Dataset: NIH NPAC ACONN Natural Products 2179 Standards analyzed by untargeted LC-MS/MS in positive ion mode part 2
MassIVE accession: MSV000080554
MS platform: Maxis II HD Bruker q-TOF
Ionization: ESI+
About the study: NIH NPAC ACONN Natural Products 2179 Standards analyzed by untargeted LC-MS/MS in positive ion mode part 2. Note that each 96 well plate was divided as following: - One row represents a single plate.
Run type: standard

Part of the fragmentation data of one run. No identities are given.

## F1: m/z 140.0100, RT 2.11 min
78.9505 15
78.9974 19
79.0209 9
88.9882 27
97.0068 100
99.0037 66
122.9645 17
123.9722 10
126.9976 12
127.9878 10

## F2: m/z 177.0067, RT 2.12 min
86.0036 29
86.9940 11
95.0091 100
96.0057 25
104.0138 42
105.0116 9
116.0053 29
117.0041 12
118.0000 10
125.0106 10

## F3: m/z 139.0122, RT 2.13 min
78.9943 25
79.0228 5
91.9831 6
95.9957 5
97.0070 100
97.9961 4
109.0104 8
118.0208 5
122.9692 17
123.9655 4

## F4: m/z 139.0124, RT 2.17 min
78.9948 17
79.0187 26
81.0704 6
87.9947 8
88.9910 9
90.9971 6
97.0070 100
97.9960 6
108.9895 9
124.9695 6

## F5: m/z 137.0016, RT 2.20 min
77.9881 30
79.0190 12
86.0037 36
86.9930 94
94.9876 7
95.0087 100
95.9979 69
97.0008 10
104.0156 77
116.0071 20

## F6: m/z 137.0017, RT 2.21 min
76.9995 11
77.9867 28
86.0029 35
86.9927 100
95.0093 92
95.9982 64
97.0044 14
104.0135 48
116.0068 22
125.0098 12

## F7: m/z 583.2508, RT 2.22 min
88.0186 10
90.0606 11
205.1151 14
303.0700 17
303.1207 100
304.1226 17
319.1084 11
383.2479 11
504.9611 11
567.3006 12

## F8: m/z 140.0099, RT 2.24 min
78.9977 23
80.9930 15
88.9961 4
97.0072 100
99.0019 18
102.9890 5
109.9685 4
110.0070 12
118.0190 5
124.9645 9

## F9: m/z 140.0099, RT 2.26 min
78.9948 22
80.9919 34
92.9887 10
95.0091 10
97.0076 100
99.0037 29
110.0116 25
124.0027 11
124.9644 29
131.9969 10

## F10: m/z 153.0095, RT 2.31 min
78.9962 40
97.0069 100
101.0152 28
104.9949 13
108.9901 11
110.0188 23
123.0083 14
140.9781 16
141.0143 36
142.9944 15

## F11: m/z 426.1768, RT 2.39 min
81.0669 4
97.0276 4
136.0610 100
137.0635 4
159.1163 7
167.0357 38
195.0278 6
313.0686 13
339.0888 5
426.1782 89

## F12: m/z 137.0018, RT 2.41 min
77.9876 25
86.0026 25
86.9925 68
87.9276 4
95.0083 100
95.9986 79
97.0047 14
104.0128 43
116.0033 4
125.0092 4
